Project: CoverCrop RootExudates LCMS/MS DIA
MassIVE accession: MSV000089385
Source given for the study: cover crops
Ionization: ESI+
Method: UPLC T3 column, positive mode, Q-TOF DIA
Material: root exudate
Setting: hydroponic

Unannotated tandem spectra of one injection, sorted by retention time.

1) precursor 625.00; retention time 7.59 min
-----
84.960   207
91.055   112
149.023   197
189.091   105
201.047   239
207.065   275
211.112   689
212.115   120
236.143   208
265.109   213
268.207   109
279.094   258
282.222   116
286.252   133
288.268   124
295.132   130
298.254   180
300.268   396
306.291   106
312.269   189
335.220   161
339.122   124
349.198   194
353.173   1000
354.177   218
394.198   118
399.199   211
413.123   131
437.158   181
438.226   629
439.227   157
485.194   187
503.318   109
545.320   143
569.199   136
609.158   288
-----

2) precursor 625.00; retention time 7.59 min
-----
84.960   250
91.054   122
149.023   219
201.047   277
207.066   301
211.112   626
236.144   292
265.108   257
268.206   123
269.193   123
279.095   274
280.206   123
282.222   116
286.253   176
288.269   142
295.132   148
298.253   202
300.269   501
301.272   114
312.269   255
333.104   121
333.203   130
335.220   176
339.122   175
349.198   226
353.173   1000
354.177   190
399.200   143
413.123   135
437.159   235
438.224   315
485.194   161
503.319   115
545.323   155
569.199   114
609.158   333
-----

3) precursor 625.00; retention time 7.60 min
-----
84.960   354
91.055   195
105.071   162
119.086   209
149.023   273
201.047   375
207.065   436
211.111   562
236.143   462
265.107   310
268.206   197
279.093   360
280.206   147
282.221   166
286.253   215
288.269   194
295.131   168
298.253   265
300.270   720
302.284   168
312.269   347
333.105   149
333.204   185
335.218   257
339.122   230
349.198   251
353.173   1000
354.177   193
413.124   208
420.214   157
437.155   205
437.195   332
438.223   227
456.238   168
477.152   180
609.158   463
-----

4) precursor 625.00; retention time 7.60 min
-----
84.960   548
91.055   299
105.070   248
119.086   288
149.024   457
201.047   599
207.066   642
211.113   663
229.049   252
236.143   679
265.108   510
268.206   316
279.094   605
282.221   237
286.253   340
288.270   319
298.253   415
300.269   938
312.269   521
333.204   300
335.220   347
339.122   275
349.200   337
353.174   1000
354.177   215
409.183   279
413.122   286
420.216   258
437.154   218
437.189   934
438.199   242
453.187   209
456.236   271
477.152   274
582.308   202
609.158   672
-----

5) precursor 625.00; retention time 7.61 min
-----
84.960   558
91.055   346
105.070   235
115.055   223
119.085   351
149.024   532
201.047   640
207.066   711
211.112   625
229.048   279
236.144   561
256.206   257
265.107   564
268.206   383
279.094   667
280.206   271
282.223   296
286.254   386
288.269   338
298.254   437
300.268   852
312.270   511
333.203   353
335.220   334
349.197   246
353.174   584
409.184   382
413.123   304
420.215   292
437.153   222
437.191   1000
438.198   237
456.237   330
477.152   273
507.291   222
609.158   655
-----

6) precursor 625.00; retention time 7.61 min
-----
84.960   717
91.054   370
105.070   323
119.087   455
145.102   263
149.024   541
201.047   796
207.066   918
211.112   686
229.049   282
236.144   459
256.205   378
265.109   730
268.206   442
279.094   878
280.207   353
282.223   345
286.253   443
288.268   318
294.222   253
298.252   519
300.269   1000
312.269   665
333.203   357
335.217   362
351.156   281
351.210   290
353.173   314
409.184   565
413.123   310
420.215   270
437.154   306
437.196   759
456.237   422
507.293   259
609.157   709
-----

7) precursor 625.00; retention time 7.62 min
-----
84.960   678
91.055   387
95.087   279
105.071   317
119.085   331
149.024   621
201.047   760
207.066   833
211.112   555
236.145   323
256.207   353
265.108   702
268.206   431
279.094   809
280.206   325
282.222   352
286.252   413
288.269   337
298.253   471
300.269   1000
312.269   622
333.203   356
335.219   342
351.157   330
351.207   493
397.186   492
409.185   586
413.127   324
437.158   612
437.195   393
456.236   683
457.242   298
493.257   362
507.290   284
569.200   281
609.160   534
-----

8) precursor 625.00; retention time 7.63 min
-----
84.960   755
91.055   355
105.071   350
107.086   295
112.113   317
119.086   360
145.101   289
149.024   542
201.047   792
207.066   799
211.111   375
256.206   287
265.107   713
268.206   485
279.094   814
280.207   289
282.222   310
286.254   375
288.270   346
298.254   562
300.269   1000
312.269   634
314.285   332
333.203   331
335.219   338
351.158   280
351.207   745
397.185   771
409.183   416
437.159   697
456.236   975
457.243   316
493.258   526
495.272   546
569.202   425
609.158   427
-----

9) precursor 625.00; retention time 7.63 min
-----
84.960   667
91.055   354
105.070   339
112.112   288
119.086   311
145.101   298
149.025   501
201.047   667
207.066   688
211.111   285
265.108   707
266.190   277
268.207   314
279.094   745
280.206   328
282.224   337
286.254   360
288.270   310
298.254   470
300.269   918
312.269   521
314.285   303
333.204   256
335.220   306
351.206   881
397.184   803
409.183   263
437.157   556
456.237   1000
457.241   287
493.258   589
495.272   709
509.143   358
569.200   394
609.158   279
611.175   293
-----

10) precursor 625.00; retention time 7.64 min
-----
84.960   625
91.055   382
95.086   266
105.070   316
115.054   247
119.086   270
145.101   233
149.024   453
201.047   602
207.066   713
265.107   680
266.191   384
268.207   274
279.094   687
280.207   235
282.222   309
286.254   323
288.270   304
296.238   230
298.252   397
300.269   839
312.269   498
333.204   283
335.220   342
351.205   889
397.185   756
437.158   445
456.236   1000
457.238   312
493.257   457
495.272   817
499.297   234
509.142   510
569.202   293
611.174   328
611.305   419
-----

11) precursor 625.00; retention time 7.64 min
-----
84.960   665
91.055   381
95.086   247
105.071   311
112.113   273
119.087   308
149.024   519
201.047   757
207.067   797
211.113   355
265.108   795
266.190   663
268.207   306
279.094   743
280.206   309
282.223   345
286.254   312
288.270   366
298.253   440
300.269   1000
312.269   522
335.219   383
351.206   781
397.185   690
437.159   380
456.236   975
457.239   297
493.257   321
495.272   740
496.275   242
499.296   246
509.142   832
569.201   311
609.158   247
611.174   336
611.303   593
-----

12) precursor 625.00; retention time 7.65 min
-----
84.960   551
91.055   350
105.071   246
115.055   243
119.087   293
149.024   491
201.047   606
207.066   795
211.112   437
229.049   224
265.108   647
266.191   822
268.206   239
279.094   644
280.206   294
282.223   255
286.254   307
288.269   315
298.253   372
300.269   1000
302.284   241
312.270   467
333.204   257
335.220   312
351.207   541
365.176   229
397.185   532
437.159   265
456.236   688
457.239   233
495.273   475
499.299   216
509.143   705
609.161   248
611.172   262
611.305   570
-----

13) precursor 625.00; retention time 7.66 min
-----
84.960   540
91.055   265
105.070   251
119.086   214
149.024   535
201.047   637
207.066   750
211.112   570
229.049   324
265.108   599
266.190   853
268.205   263
279.094   704
280.206   270
282.222   236
286.253   304
288.269   291
298.254   351
300.269   1000
301.272   212
302.283   220
312.269   491
333.202   238
335.219   300
351.208   285
379.190   209
397.184   435
402.336   245
413.124   261
453.188   256
456.235   526
495.275   255
509.143   553
609.157   217
611.174   218
611.305   432
-----

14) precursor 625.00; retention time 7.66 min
-----
84.960   512
91.055   252
105.070   216
112.113   185
115.055   205
119.086   182
149.024   531
201.047   602
207.066   709
211.112   553
229.048   302
265.108   498
266.191   723
268.206   239
279.094   581
280.207   276
282.222   232
286.252   238
288.269   262
298.254   334
300.269   1000
301.273   206
312.269   421
333.203   218
335.219   289
379.189   189
397.185   481
402.337   404
413.124   335
453.189   412
456.237   353
509.142   314
587.116   205
609.158   253
611.175   213
611.305   256
-----

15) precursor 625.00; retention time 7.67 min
-----
84.960   561
91.055   315
95.086   189
105.071   261
112.113   201
115.055   221
119.086   224
149.024   560
201.047   581
207.066   850
211.112   472
229.049   415
265.108   514
266.191   640
268.207   316
279.094   636
280.206   304
282.221   256
284.238   186
286.254   271
288.269   288
298.253   342
300.269   1000
301.273   203
312.269   456
333.205   246
335.219   326
397.184   604
402.337   417
413.124   491
425.178   239
453.188   481
456.235   302
536.321   303
609.159   300
611.173   247
-----

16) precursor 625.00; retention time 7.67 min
-----
84.960   588
91.054   312
105.070   247
115.055   260
133.088   206
149.024   603
201.047   642
207.066   875
211.112   458
229.051   672
250.157   255
265.108   536
266.191   594
268.206   329
279.094   681
280.206   312
282.222   277
286.254   268
288.269   364
296.239   211
298.255   395
300.269   1000
312.269   506
314.284   226
333.204   238
335.219   391
397.185   690
402.338   299
413.124   572
425.179   323
453.190   428
456.236   288
536.319   370
601.319   228
609.159   362
611.173   274
-----

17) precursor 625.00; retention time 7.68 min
-----
84.960   667
91.055   304
105.070   261
115.055   250
119.086   261
133.086   217
149.024   652
201.047   654
207.066   897
211.111   406
229.050   613
250.159   279
265.108   565
266.191   500
268.206   448
279.094   646
280.206   300
282.221   282
286.254   276
288.269   385
298.253   394
300.269   1000
312.270   548
314.285   318
333.204   322
335.220   427
397.184   775
413.124   672
425.179   358
453.186   246
456.236   266
536.318   319
569.197   273
609.159   355
611.175   281
623.329   222
-----

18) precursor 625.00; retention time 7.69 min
-----
84.960   674
91.055   338
105.034   240
105.070   263
115.055   252
119.086   230
149.024   708
201.047   668
207.066   956
211.111   602
229.050   562
250.161   346
265.108   547
266.191   418
268.207   475
279.093   650
280.206   284
282.222   310
286.253   280
288.269   371
298.254   383
300.270   1000
312.269   596
314.282   283
329.137   401
333.205   281
335.219   463
397.184   941
399.200   453
413.124   661
425.178   356
453.222   239
456.236   275
509.142   304
569.199   475
609.159   390
-----

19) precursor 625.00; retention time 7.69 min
-----
84.960   382
91.055   228
105.034   247
115.055   165
119.085   146
149.024   382
201.047   415
207.066   541
211.112   480
229.051   352
250.159   188
265.108   339
266.190   227
268.206   257
279.094   427
280.207   200
282.222   164
286.254   169
288.270   211
298.254   241
300.269   545
312.269   298
329.137   1000
330.141   203
333.204   180
335.220   315
372.243   162
397.184   572
399.199   431
409.184   189
413.123   339
425.180   144
429.132   141
509.143   207
569.200   503
609.159   184
-----

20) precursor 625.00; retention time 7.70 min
-----
77.039   60
84.960   111
91.055   64
105.034   221
115.056   54
128.062   54
141.070   50
149.024   96
152.063   52
169.102   51
201.047   119
207.067   146
211.112   141
229.050   71
250.160   53
265.107   98
266.191   75
268.206   74
279.094   130
280.206   52
282.221   48
286.254   51
288.269   53
298.255   69
300.269   156
312.270   81
329.137   1000
330.140   183
335.220   80
372.244   60
397.185   138
399.200   212
409.183   66
413.123   93
509.142   54
569.201   183
-----

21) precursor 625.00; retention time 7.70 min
-----
77.039   56
84.960   44
91.055   36
105.034   206
115.054   35
128.062   42
129.070   25
141.070   44
143.086   28
149.024   42
152.062   30
153.070   36
154.077   34
169.102   41
173.058   29
201.047   47
207.066   53
211.112   58
215.107   30
229.048   28
265.108   34
266.191   27
268.207   27
279.094   51
300.269   68
312.269   36
329.137   1000
329.320   33
330.140   188
331.143   25
335.220   26
397.185   44
399.199   109
409.184   30
413.123   34
569.200   63
-----

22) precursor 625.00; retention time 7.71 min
-----
77.039   64
84.960   27
91.054   29
105.034   253
115.055   32
128.062   45
129.070   28
141.070   53
143.085   32
149.024   26
152.062   29
153.069   37
154.078   47
169.101   51
171.116   21
173.058   36
197.096   26
201.047   33
207.066   35
211.111   23
215.107   37
243.103   21
265.108   23
279.094   34
300.269   42
312.269   23
313.166   24
329.137   1000
329.320   40
330.140   223
331.143   29
399.199   78
413.123   23
454.222   21
569.199   25
-----

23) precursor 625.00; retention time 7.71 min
-----
77.039   74
84.960   22
91.055   35
105.034   300
106.037   20
115.055   37
128.063   53
129.070   32
137.060   25
141.070   68
143.086   37
149.024   23
152.062   36
153.069   47
154.078   58
169.102   65
171.117   28
173.058   44
187.112   22
197.097   30
201.047   23
207.066   33
215.107   43
243.102   21
265.108   20
279.094   24
300.269   36
313.165   27
323.147   20
329.137   1000
329.320   48
330.140   255
331.142   31
399.200   57
-----

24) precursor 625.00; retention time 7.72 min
-----
77.039   62
91.055   28
105.034   246
115.055   33
128.062   45
129.070   27
137.060   21
141.070   58
143.086   28
152.062   28
153.070   39
154.078   54
169.102   55
171.117   25
173.058   40
197.097   24
207.066   23
215.107   34
300.269   26
313.165   21
323.147   26
329.137   1000
330.140   155
399.199   29
-----

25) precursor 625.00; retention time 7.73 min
-----
77.039   59
91.055   28
105.034   233
115.054   29
128.062   41
129.069   27
137.060   20
141.070   56
143.086   27
152.062   28
153.070   39
154.078   53
169.101   52
171.117   23
173.058   35
197.096   23
207.066   24
215.107   34
300.269   23
323.147   39
329.136   1000
330.140   179
331.141   23
399.200   26
-----

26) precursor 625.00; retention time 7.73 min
-----
77.039   86
91.055   40
105.034   342
106.037   22
115.054   44
128.062   65
129.069   40
137.060   32
141.070   87
143.086   40
149.024   22
152.062   44
153.070   60
154.077   77
169.101   83
171.117   35
173.058   56
179.085   25
187.113   26
197.096   35
201.047   23
207.066   40
215.107   50
243.102   26
265.108   26
279.094   23
300.269   37
313.165   27
323.148   79
329.137   1000
329.320   50
330.140   250
331.143   30
391.108   22
398.242   42
399.200   54
-----

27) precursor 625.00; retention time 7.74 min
-----
77.039   76
84.960   24
91.055   42
105.034   322
115.054   39
128.062   60
129.069   39
137.060   28
141.070   81
143.086   40
149.023   26
152.062   42
153.070   54
154.078   77
169.102   77
171.117   38
173.057   50
187.113   24
197.096   35
201.047   28
207.066   49
215.107   53
243.103   25
265.108   35
279.094   28
300.269   40
312.269   23
313.164   29
323.147   99
329.137   1000
329.320   44
330.140   226
331.142   26
398.242   45
399.200   106
617.185   24
-----

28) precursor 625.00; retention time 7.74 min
-----
77.039   71
84.960   30
91.055   41
105.034   290
115.055   44
128.062   62
129.070   39
141.070   82
143.086   42
149.024   40
152.062   39
153.070   58
154.078   73
169.101   76
171.117   37
173.058   47
187.112   24
197.096   33
201.047   32
207.066   65
215.107   48
265.108   48
279.094   33
300.269   52
312.269   30
313.164   29
323.147   103
329.137   1000
329.320   37
330.140   192
331.142   25
398.241   42
399.199   218
400.202   39
569.200   52
617.185   37
-----

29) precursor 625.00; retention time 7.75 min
-----
77.039   64
84.960   43
91.055   47
105.034   262
115.055   47
128.062   63
129.069   39
141.071   78
143.086   39
149.024   52
152.062   45
153.069   54
154.078   60
165.070   42
169.102   70
171.117   42
173.058   42
197.096   40
201.047   53
207.066   90
209.097   48
215.107   58
227.108   38
265.108   70
279.095   53
300.269   74
312.269   47
323.148   104
329.137   1000
330.140   179
398.241   42
399.200   424
400.203   77
495.273   39
569.200   129
617.185   61
-----

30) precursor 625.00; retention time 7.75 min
-----
77.039   64
84.960   82
91.054   69
105.034   249
115.055   63
128.062   85
141.070   92
149.023   84
153.069   59
154.077   59
165.070   115
166.077   63
169.101   71
200.084   68
201.047   102
207.065   153
209.096   144
215.106   114
227.107   129
265.108   123
279.094   94
295.169   84
300.269   130
312.269   86
323.148   105
329.136   1000
330.140   168
335.163   149
336.160   66
399.199   861
400.203   152
495.271   177
536.320   77
569.200   310
570.204   89
617.185   139
-----

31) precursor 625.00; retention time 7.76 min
-----
84.960   114
105.034   145
128.062   110
141.070   85
149.024   120
165.070   210
166.077   120
185.060   140
200.084   275
201.047   127
207.066   206
209.097   295
210.102   91
215.107   298
227.108   257
265.108   171
279.094   130
295.170   158
300.269   169
302.304   241
312.270   131
313.143   109
323.148   71
329.137   593
330.140   102
335.162   564
336.163   211
387.215   99
399.199   1000
400.203   186
495.272   687
496.276   202
536.320   128
569.200   484
570.204   136
617.185   232
-----

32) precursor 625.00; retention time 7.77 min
-----
84.960   86
128.062   88
149.024   76
165.070   143
166.077   91
185.060   204
200.084   406
201.047   82
207.066   132
209.097   195
210.102   60
215.107   376
216.110   56
219.175   56
227.107   176
265.108   106
279.094   88
295.170   112
300.269   120
302.305   330
312.269   83
313.142   87
329.137   153
335.162   829
336.164   234
387.215   116
399.199   449
400.203   87
495.272   1000
496.276   295
497.279   61
511.248   64
536.318   56
569.200   307
570.204   84
617.185   157
-----

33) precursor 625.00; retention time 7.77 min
-----
84.960   52
91.054   30
128.062   64
129.068   33
149.024   45
165.070   64
166.077   35
185.060   199
200.084   384
201.047   53
201.087   52
207.066   79
209.096   94
215.107   333
216.110   48
227.108   84
265.107   58
279.094   54
295.170   49
300.269   70
302.305   248
303.308   48
312.269   50
313.141   59
329.137   39
335.162   769
336.164   188
387.214   123
399.199   159
495.272   1000
496.275   301
497.278   54
511.246   64
569.200   153
570.203   45
617.185   94
-----

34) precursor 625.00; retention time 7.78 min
-----
84.960   46
128.063   68
129.069   31
149.024   40
165.070   40
185.060   193
199.076   25
200.084   381
201.047   45
201.087   56
207.066   56
209.096   48
215.107   334
216.110   50
227.107   42
265.107   46
279.094   45
295.170   28
300.268   61
302.305   177
303.309   35
312.269   41
313.142   54
327.142   26
335.162   768
335.216   25
336.165   177
387.215   115
399.200   88
495.272   1000
496.275   285
497.279   51
511.247   61
569.200   100
570.203   29
617.185   78
-----

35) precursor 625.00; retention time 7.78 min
-----
84.960   51
91.054   26
115.055   28
128.063   62
129.069   29
149.024   43
165.071   27
185.061   180
200.084   365
201.047   49
201.087   49
207.066   62
215.107   341
216.111   48
227.108   25
265.108   51
279.094   49
300.270   73
302.306   140
312.270   48
313.142   60
327.141   27
329.138   40
335.162   780
335.219   42
336.165   161
337.170   27
387.215   112
399.200   68
495.272   1000
496.276   286
497.279   52
511.248   68
569.200   88
597.358   28
617.185   91
-----

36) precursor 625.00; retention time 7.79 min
-----
84.960   78
91.055   44
128.062   78
129.069   48
149.023   67
185.060   193
200.083   375
201.047   76
201.087   57
207.065   101
211.112   45
215.106   353
216.110   46
258.279   42
265.108   93
279.094   76
300.269   101
302.304   108
312.269   75
313.142   82
327.141   44
329.137   151
335.162   809
335.217   75
336.165   171
387.214   109
399.199   77
453.117   42
495.272   1000
496.275   289
497.279   53
511.247   62
569.200   115
577.353   43
597.359   63
617.184   141
-----

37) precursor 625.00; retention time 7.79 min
-----
84.960   137
105.034   113
128.063   131
129.070   108
149.024   146
155.086   104
185.061   185
200.084   372
201.047   163
207.066   208
211.113   114
215.105   419
258.280   153
265.108   216
279.094   159
300.269   216
302.305   93
312.270   137
313.143   137
323.149   122
327.141   97
329.137   618
330.141   114
335.162   792
335.219   160
336.166   156
351.158   178
387.215   109
399.199   152
453.117   117
495.272   1000
496.276   292
569.199   194
577.355   91
597.359   120
617.185   261
-----

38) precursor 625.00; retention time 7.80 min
-----
84.960   119
91.055   90
105.034   166
115.054   88
128.062   118
129.069   103
149.024   148
153.070   94
155.085   164
200.084   138
201.047   136
207.066   194
211.112   135
215.093   113
215.107   122
258.280   173
265.108   202
279.094   148
300.269   196
312.269   121
323.147   134
327.141   96
329.136   1000
330.140   176
335.161   289
335.219   127
351.157   272
399.199   171
413.125   79
453.116   145
495.272   387
496.273   111
569.198   176
577.355   77
597.359   81
617.184   218
-----

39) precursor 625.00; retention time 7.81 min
-----
77.039   69
84.960   82
91.054   63
105.034   175
115.055   77
128.062   85
129.070   94
149.023   121
153.070   83
155.085   161
201.046   88
207.066   150
211.112   131
215.093   110
258.280   104
265.108   168
279.094   93
300.269   127
312.268   78
323.148   97
327.140   92
329.137   1000
330.140   182
335.162   75
335.220   73
351.157   290
352.161   56
399.199   178
413.124   70
453.115   125
495.272   106
539.211   84
569.198   150
601.131   89
609.158   90
617.184   128
-----

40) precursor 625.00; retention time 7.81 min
-----
77.039   62
84.960   79
91.055   60
105.034   180
115.055   75
128.062   83
129.070   101
149.024   133
152.063   52
153.070   85
155.085   173
201.047   81
207.066   156
211.112   147
215.093   115
258.280   56
265.108   180
279.094   92
300.269   121
312.268   70
323.147   69
327.142   104
329.137   1000
330.140   172
351.157   320
352.160   61
355.082   56
399.200   179
413.123   99
453.116   145
539.211   179
569.198   175
577.354   70
601.132   148
609.159   115
617.184   96
-----
